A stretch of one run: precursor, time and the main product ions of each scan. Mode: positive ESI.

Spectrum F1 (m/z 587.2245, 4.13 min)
127.039; 12% | 159.116; 100% | 177.126; 29% | 178.133; 10% | 179.135; 9% | 183.109; 11% | 201.129; 13% | 267.136; 10% | 339.167; 11% | 371.150; 12% | 389.155; 44% | 390.175; 10% | 407.169; 11% | 578.189; 12%

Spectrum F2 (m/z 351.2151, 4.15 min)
123.120; 53% | 202.106; 73% | 218.104; 47% | 231.178; 51% | 260.069; 51% | 267.070; 53% | 268.101; 78% | 274.216; 49% | 275.197; 100% | 308.095; 49% | 322.837; 67% | 327.015; 56% | 332.187; 53% | 349.184; 89%

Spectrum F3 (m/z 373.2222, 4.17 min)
120.018; 7% | 123.115; 6% | 144.075; 8% | 153.041; 6% | 159.077; 7% | 167.016; 7% | 270.984; 7% | 275.133; 9% | 278.138; 8% | 325.127; 7% | 351.157; 8% | 355.122; 7% | 371.205; 7% | 373.222; 100%

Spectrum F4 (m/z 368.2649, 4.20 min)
101.056; 100% | 102.061; 7% | 121.062; 9% | 151.074; 9% | 159.097; 8% | 159.138; 9% | 165.117; 9% | 177.130; 10% | 209.058; 14% | 277.215; 8% | 321.134; 8% | 349.264; 7% | 351.241; 39% | 352.250; 7%

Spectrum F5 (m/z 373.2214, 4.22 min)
158.988; 4% | 177.004; 4% | 211.060; 5% | 212.107; 6% | 237.087; 3% | 272.118; 3% | 311.071; 3% | 313.118; 3% | 325.122; 12% | 333.123; 5% | 339.067; 4% | 347.133; 4% | 371.691; 4% | 373.219; 100%

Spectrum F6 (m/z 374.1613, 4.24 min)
97.022; 26% | 149.017; 19% | 191.025; 19% | 199.025; 33% | 200.103; 22% | 211.056; 43% | 252.101; 23% | 278.106; 29% | 284.135; 35% | 293.136; 19% | 318.117; 22% | 325.128; 100% | 326.126; 31% | 374.160; 76%

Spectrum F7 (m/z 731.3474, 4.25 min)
176.029; 7% | 207.067; 19% | 253.972; 7% | 263.048; 7% | 325.119; 7% | 325.144; 9% | 350.232; 9% | 368.254; 8% | 369.271; 8% | 505.818; 7% | 569.296; 16% | 722.361; 7% | 728.316; 8% | 731.344; 100%

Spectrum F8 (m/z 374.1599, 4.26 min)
147.004; 22% | 170.996; 22% | 173.134; 23% | 178.012; 23% | 181.011; 45% | 211.061; 100% | 223.070; 24% | 244.098; 23% | 302.106; 29% | 318.128; 25% | 325.125; 24% | 333.145; 22% | 365.157; 53% | 374.155; 41%

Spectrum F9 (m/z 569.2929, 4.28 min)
81.036; 7% | 121.101; 11% | 149.091; 8% | 177.051; 7% | 222.043; 7% | 269.133; 9% | 283.170; 8% | 287.126; 9% | 304.221; 7% | 519.201; 9% | 544.269; 11% | 566.271; 8% | 567.285; 24% | 569.291; 100%

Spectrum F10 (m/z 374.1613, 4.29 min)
237.090; 23% | 244.095; 20% | 287.124; 7% | 293.134; 26% | 318.116; 8% | 325.125; 100% | 326.123; 16% | 333.124; 40% | 339.122; 8% | 341.110; 8% | 362.661; 10% | 366.220; 8% | 371.700; 9% | 374.158; 49%

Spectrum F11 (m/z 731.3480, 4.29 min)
136.117; 2% | 205.123; 2% | 221.076; 4% | 244.095; 3% | 252.103; 2% | 293.063; 2% | 333.124; 2% | 374.165; 2% | 374.668; 2% | 569.294; 8% | 633.251; 3% | 729.335; 5% | 729.419; 2% | 731.349; 100%

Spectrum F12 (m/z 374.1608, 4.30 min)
129.022; 7% | 156.036; 19% | 161.108; 8% | 177.006; 10% | 219.058; 10% | 244.098; 25% | 252.093; 14% | 270.127; 7% | 286.692; 7% | 293.133; 16% | 318.112; 27% | 325.126; 100% | 333.119; 23% | 374.162; 60%

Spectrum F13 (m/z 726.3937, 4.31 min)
119.083; 36% | 201.093; 42% | 229.143; 63% | 255.157; 83% | 269.178; 100% | 329.090; 37% | 347.076; 81% | 349.255; 35% | 381.226; 48% | 382.231; 39% | 399.229; 60% | 442.304; 47% | 536.219; 41% | 677.686; 42%

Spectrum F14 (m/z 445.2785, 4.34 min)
97.028; 4% | 103.071; 5% | 117.085; 6% | 136.095; 4% | 175.135; 6% | 221.043; 4% | 268.136; 4% | 272.143; 4% | 302.152; 4% | 321.131; 4% | 425.313; 9% | 426.304; 5% | 443.253; 5% | 445.279; 100%

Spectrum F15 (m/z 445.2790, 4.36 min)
109.024; 3% | 143.083; 2% | 145.100; 3% | 147.113; 3% | 160.097; 3% | 163.038; 2% | 173.116; 2% | 197.981; 2% | 256.100; 3% | 287.083; 2% | 326.103; 2% | 377.145; 3% | 425.314; 3% | 445.280; 100%

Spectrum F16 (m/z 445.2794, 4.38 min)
99.041; 2% | 175.103; 1% | 177.055; 1% | 227.125; 2% | 241.080; 2% | 275.207; 1% | 285.052; 1% | 291.036; 1% | 291.219; 2% | 340.120; 1% | 355.131; 1% | 392.916; 1% | 399.128; 1% | 445.280; 100%

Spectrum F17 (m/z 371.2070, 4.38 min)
81.067; 8% | 138.061; 8% | 151.120; 8% | 175.044; 7% | 190.043; 9% | 260.966; 7% | 292.127; 7% | 299.057; 7% | 307.094; 6% | 314.079; 7% | 343.084; 6% | 345.112; 8% | 360.092; 8% | 371.205; 100%

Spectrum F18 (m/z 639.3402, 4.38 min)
95.043; 22% | 120.043; 22% | 193.113; 20% | 211.135; 34% | 217.124; 29% | 267.159; 36% | 268.165; 22% | 285.179; 24% | 319.185; 22% | 335.255; 18% | 477.282; 48% | 603.304; 19% | 621.322; 100% | 622.344; 25%

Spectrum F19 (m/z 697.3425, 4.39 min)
193.124; 3% | 287.168; 4% | 313.202; 3% | 411.089; 4% | 435.328; 5% | 436.337; 3% | 469.205; 16% | 495.290; 3% | 497.307; 3% | 537.306; 3% | 608.138; 3% | 634.214; 3% | 688.968; 3% | 697.340; 100%

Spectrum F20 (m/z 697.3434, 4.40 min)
255.151; 7% | 285.163; 14% | 411.101; 10% | 429.369; 7% | 435.332; 8% | 438.183; 7% | 447.252; 10% | 469.208; 24% | 469.251; 8% | 484.143; 7% | 554.195; 8% | 624.328; 7% | 660.170; 7% | 697.345; 100%

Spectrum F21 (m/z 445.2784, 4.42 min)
131.000; 2% | 147.116; 2% | 233.177; 4% | 264.004; 2% | 271.158; 2% | 312.109; 2% | 315.090; 2% | 317.050; 2% | 323.105; 2% | 329.196; 2% | 353.668; 2% | 409.945; 2% | 426.330; 2% | 445.280; 100%

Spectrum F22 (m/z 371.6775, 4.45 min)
235.138; 3% | 279.122; 3% | 299.142; 3% | 318.151; 3% | 319.143; 3% | 326.663; 3% | 327.652; 8% | 335.660; 2% | 340.659; 13% | 341.155; 3% | 349.666; 12% | 350.160; 3% | 362.681; 5% | 371.677; 100%

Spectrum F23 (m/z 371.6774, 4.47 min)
285.140; 6% | 305.135; 4% | 312.150; 4% | 313.071; 4% | 313.659; 5% | 327.050; 4% | 327.650; 5% | 340.664; 7% | 343.083; 67% | 344.083; 12% | 349.680; 6% | 357.094; 5% | 358.107; 12% | 371.676; 100%

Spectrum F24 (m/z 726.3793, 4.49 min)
97.059; 7% | 227.131; 10% | 229.143; 26% | 229.195; 7% | 275.202; 7% | 349.238; 33% | 367.256; 13% | 395.113; 7% | 413.228; 8% | 585.299; 7% | 654.361; 7% | 682.352; 7% | 683.371; 9% | 726.387; 100%

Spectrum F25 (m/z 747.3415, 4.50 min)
109.096; 14% | 193.123; 15% | 343.084; 25% | 347.096; 23% | 373.129; 100% | 374.129; 45% | 421.126; 25% | 431.188; 16% | 493.151; 15% | 507.182; 19% | 572.226; 18% | 619.262; 40% | 661.268; 32% | 747.350; 89%

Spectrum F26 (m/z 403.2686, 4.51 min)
168.031; 4% | 175.079; 4% | 176.036; 3% | 177.059; 4% | 231.050; 4% | 231.070; 4% | 236.109; 4% | 265.902; 4% | 279.075; 5% | 284.132; 5% | 319.030; 5% | 385.259; 3% | 401.253; 12% | 403.268; 100%

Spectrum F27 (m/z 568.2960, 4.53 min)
99.040; 100% | 129.011; 11% | 185.034; 9% | 187.090; 10% | 207.167; 10% | 215.085; 10% | 221.087; 9% | 243.161; 25% | 249.131; 13% | 303.258; 12% | 324.698; 10% | 424.205; 15% | 519.628; 12% | 568.292; 73%

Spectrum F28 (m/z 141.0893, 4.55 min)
79.049; 15% | 81.065; 90% | 82.072; 4% | 85.062; 9% | 109.061; 76% | 141.089; 100%

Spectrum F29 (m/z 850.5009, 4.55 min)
133.085; 17% | 173.060; 12% | 288.155; 13% | 306.203; 13% | 341.274; 15% | 365.249; 13% | 455.715; 12% | 498.200; 12% | 567.413; 41% | 568.406; 21% | 585.431; 42% | 808.004; 34% | 811.472; 18% | 850.503; 100%

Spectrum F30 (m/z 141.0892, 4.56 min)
81.066; 78% | 109.063; 28% | 127.070; 6% | 141.089; 100%

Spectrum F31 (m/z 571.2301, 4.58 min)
105.067; 2% | 117.067; 16% | 118.072; 2% | 127.036; 6% | 131.082; 4% | 147.055; 5% | 159.115; 44% | 160.119; 4% | 177.126; 11% | 305.165; 6% | 323.177; 40% | 324.180; 10% | 569.291; 6% | 571.230; 100%

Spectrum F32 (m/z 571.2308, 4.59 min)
109.029; 1% | 117.067; 6% | 118.070; 1% | 127.036; 2% | 147.053; 4% | 159.115; 20% | 160.120; 2% | 177.128; 6% | 305.168; 2% | 323.177; 19% | 324.180; 4% | 527.248; 1% | 569.296; 17% | 571.229; 100%

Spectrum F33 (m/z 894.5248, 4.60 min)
99.040; 13% | 103.037; 16% | 127.037; 56% | 145.047; 11% | 146.052; 11% | 345.050; 24% | 346.076; 15% | 443.137; 100% | 444.138; 20% | 493.284; 12% | 629.455; 28% | 800.369; 10% | 855.500; 13% | 894.519; 74%

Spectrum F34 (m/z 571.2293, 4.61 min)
115.052; 2% | 116.057; 3% | 117.068; 5% | 147.053; 3% | 159.116; 18% | 178.133; 2% | 323.176; 23% | 324.181; 6% | 352.098; 2% | 407.240; 2% | 465.191; 2% | 526.501; 3% | 569.298; 61% | 571.231; 100%

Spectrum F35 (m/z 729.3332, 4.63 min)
167.071; 5% | 176.051; 5% | 177.057; 11% | 228.135; 5% | 264.023; 5% | 291.194; 7% | 365.108; 11% | 421.130; 7% | 527.283; 5% | 567.279; 16% | 568.284; 7% | 709.162; 6% | 727.351; 7% | 729.342; 100%

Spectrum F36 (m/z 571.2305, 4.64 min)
87.039; 8% | 141.019; 10% | 159.119; 12% | 183.114; 10% | 239.181; 9% | 253.192; 9% | 323.172; 16% | 390.177; 8% | 458.091; 9% | 480.271; 9% | 502.136; 9% | 565.440; 9% | 569.296; 100% | 571.224; 33%

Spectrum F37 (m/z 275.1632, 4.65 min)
115.955; 4% | 159.122; 7% | 187.026; 5% | 187.977; 7% | 190.950; 3% | 193.114; 7% | 195.061; 4% | 203.062; 6% | 211.130; 3% | 233.154; 4% | 234.920; 3% | 239.167; 7% | 246.987; 3% | 275.164; 100%

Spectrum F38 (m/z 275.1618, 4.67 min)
105.066; 10% | 121.098; 11% | 125.095; 7% | 130.999; 6% | 167.103; 14% | 178.969; 13% | 191.012; 11% | 193.091; 10% | 206.974; 6% | 211.128; 7% | 228.214; 10% | 229.994; 9% | 242.083; 6% | 275.166; 100%

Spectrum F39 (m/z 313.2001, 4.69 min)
124.094; 4% | 127.068; 4% | 131.049; 4% | 182.116; 5% | 188.071; 5% | 195.055; 6% | 204.904; 4% | 229.072; 5% | 258.048; 5% | 261.177; 6% | 267.054; 5% | 279.164; 5% | 311.201; 4% | 313.199; 100%

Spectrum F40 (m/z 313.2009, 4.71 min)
105.028; 4% | 106.954; 3% | 131.050; 17% | 152.011; 6% | 158.996; 6% | 183.105; 6% | 220.932; 3% | 228.042; 4% | 261.029; 4% | 311.190; 5% | 311.265; 6% | 313.201; 100%

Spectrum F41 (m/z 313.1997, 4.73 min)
85.021; 11% | 95.090; 9% | 131.050; 23% | 165.160; 15% | 203.135; 10% | 237.098; 11% | 254.057; 49% | 256.035; 11% | 282.052; 41% | 295.119; 9% | 300.039; 10% | 300.068; 12% | 311.240; 10% | 313.200; 100%

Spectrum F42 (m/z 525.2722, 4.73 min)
93.049; 22% | 119.083; 27% | 137.092; 29% | 165.087; 33% | 175.150; 36% | 199.126; 27% | 249.068; 19% | 277.185; 60% | 277.217; 100% | 278.218; 59% | 391.239; 21% | 403.280; 41% | 433.838; 24% | 469.173; 21%

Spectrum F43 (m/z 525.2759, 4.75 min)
133.096; 14% | 161.133; 16% | 213.152; 15% | 217.168; 13% | 227.036; 11% | 259.209; 26% | 277.219; 100% | 278.216; 19% | 284.096; 11% | 400.742; 12% | 442.521; 15% | 509.270; 11% | 514.681; 12% | 522.307; 11%

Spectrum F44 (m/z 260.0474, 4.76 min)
158.027; 12% | 186.031; 17% | 195.035; 11% | 209.009; 18% | 210.005; 11% | 223.066; 31% | 224.066; 63% | 225.044; 100% | 226.044; 70% | 227.030; 17% | 227.042; 19% | 228.028; 11% | 243.000; 9% | 260.048; 17%

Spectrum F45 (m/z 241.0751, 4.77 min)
164.997; 4% | 185.021; 6% | 208.034; 7% | 209.012; 8% | 223.063; 54% | 223.997; 5% | 224.072; 11% | 225.042; 100% | 225.120; 7% | 226.043; 33% | 227.024; 6% | 227.066; 6% | 228.023; 10% | 232.053; 5%

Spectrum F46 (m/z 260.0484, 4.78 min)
130.980; 9% | 158.025; 8% | 169.043; 11% | 186.028; 30% | 196.036; 15% | 208.036; 9% | 209.016; 10% | 223.036; 25% | 223.064; 38% | 224.064; 48% | 225.044; 100% | 226.043; 82% | 227.043; 51% | 260.046; 16%

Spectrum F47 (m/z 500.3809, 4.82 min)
117.087; 58% | 145.044; 11% | 175.135; 52% | 233.175; 43% | 263.059; 13% | 291.222; 30% | 358.673; 11% | 407.293; 10% | 425.316; 14% | 483.223; 12% | 483.350; 100% | 484.352; 15% | 485.362; 14% | 500.386; 84%

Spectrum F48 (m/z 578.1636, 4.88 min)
133.068; 8% | 268.091; 9% | 351.257; 9% | 357.061; 24% | 360.849; 8% | 363.227; 12% | 367.250; 11% | 371.067; 26% | 379.070; 13% | 380.064; 12% | 386.085; 65% | 394.096; 10% | 401.103; 11% | 578.165; 100%

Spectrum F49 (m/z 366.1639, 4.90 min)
151.155; 23% | 161.009; 17% | 161.085; 17% | 166.008; 19% | 185.105; 22% | 189.002; 17% | 209.083; 17% | 277.050; 17% | 291.192; 28% | 324.131; 28% | 333.170; 17% | 352.060; 30% | 357.161; 100% | 358.666; 33%

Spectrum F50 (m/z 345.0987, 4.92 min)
148.051; 2% | 153.018; 2% | 284.070; 8% | 285.076; 4% | 287.054; 2% | 312.066; 8% | 313.072; 29% | 314.046; 2% | 314.076; 5% | 315.047; 3% | 328.096; 2% | 330.075; 15% | 343.119; 52% | 345.100; 100%

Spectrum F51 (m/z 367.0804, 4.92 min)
93.051; 12% | 115.070; 10% | 165.004; 10% | 170.031; 12% | 179.058; 13% | 193.114; 10% | 220.017; 10% | 269.062; 10% | 273.182; 14% | 348.164; 10% | 351.062; 13% | 357.153; 24% | 365.102; 44% | 367.082; 100%

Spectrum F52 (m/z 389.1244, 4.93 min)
143.098; 5% | 155.083; 6% | 165.054; 7% | 274.047; 5% | 313.195; 5% | 329.079; 8% | 331.087; 6% | 359.081; 67% | 360.075; 11% | 361.083; 8% | 373.101; 8% | 374.105; 7% | 387.239; 10% | 389.126; 100%

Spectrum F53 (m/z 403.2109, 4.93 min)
96.019; 7% | 177.048; 8% | 229.096; 6% | 247.100; 7% | 255.120; 6% | 263.182; 6% | 301.079; 10% | 339.267; 7% | 358.060; 11% | 358.920; 6% | 380.205; 8% | 396.180; 7% | 401.293; 6% | 403.211; 100%

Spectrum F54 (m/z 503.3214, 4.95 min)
118.091; 2% | 217.139; 2% | 231.092; 4% | 298.106; 3% | 309.197; 3% | 323.970; 2% | 328.095; 4% | 374.162; 4% | 397.126; 5% | 414.264; 2% | 437.101; 3% | 500.753; 3% | 501.322; 3% | 503.323; 100%

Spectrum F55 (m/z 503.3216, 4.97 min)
74.968; 2% | 145.050; 2% | 204.039; 3% | 238.058; 2% | 239.098; 3% | 260.988; 2% | 287.237; 3% | 303.266; 2% | 316.047; 3% | 331.094; 3% | 426.982; 2% | 441.134; 2% | 501.307; 4% | 503.322; 100%

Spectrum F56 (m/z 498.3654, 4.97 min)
102.098; 19% | 115.074; 21% | 117.087; 32% | 118.091; 18% | 136.024; 11% | 157.121; 12% | 175.131; 100% | 191.106; 11% | 233.159; 17% | 291.225; 12% | 309.233; 11% | 477.280; 16% | 483.351; 20% | 498.364; 97%

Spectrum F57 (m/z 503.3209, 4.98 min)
123.075; 2% | 238.962; 2% | 253.073; 2% | 291.108; 2% | 310.103; 2% | 339.965; 2% | 363.124; 3% | 365.163; 2% | 383.169; 2% | 384.126; 3% | 445.275; 2% | 447.287; 2% | 483.336; 2% | 503.318; 100%

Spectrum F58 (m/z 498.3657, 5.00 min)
115.069; 19% | 117.089; 27% | 175.126; 25% | 191.128; 15% | 233.177; 32% | 248.102; 13% | 249.171; 11% | 349.250; 12% | 405.285; 14% | 477.273; 14% | 480.227; 10% | 482.337; 19% | 496.302; 14% | 498.366; 100%

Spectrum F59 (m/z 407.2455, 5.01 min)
222.020; 9% | 227.094; 7% | 233.019; 6% | 246.914; 9% | 253.162; 7% | 255.091; 6% | 271.011; 7% | 293.148; 6% | 319.008; 6% | 365.097; 6% | 367.144; 6% | 405.106; 7% | 405.231; 24% | 407.244; 100%

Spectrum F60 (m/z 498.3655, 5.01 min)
97.060; 33% | 99.076; 25% | 115.073; 54% | 117.088; 100% | 175.136; 65% | 232.163; 25% | 233.177; 49% | 347.246; 18% | 349.258; 37% | 355.041; 20% | 386.174; 18% | 416.025; 18% | 427.173; 19% | 476.103; 18%

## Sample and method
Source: Citrus sinensis
Instrument: maXis 4G
Study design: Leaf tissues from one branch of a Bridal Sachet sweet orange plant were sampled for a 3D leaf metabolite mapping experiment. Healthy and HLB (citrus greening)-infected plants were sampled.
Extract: ethanol (100%)
Material: leaf
Data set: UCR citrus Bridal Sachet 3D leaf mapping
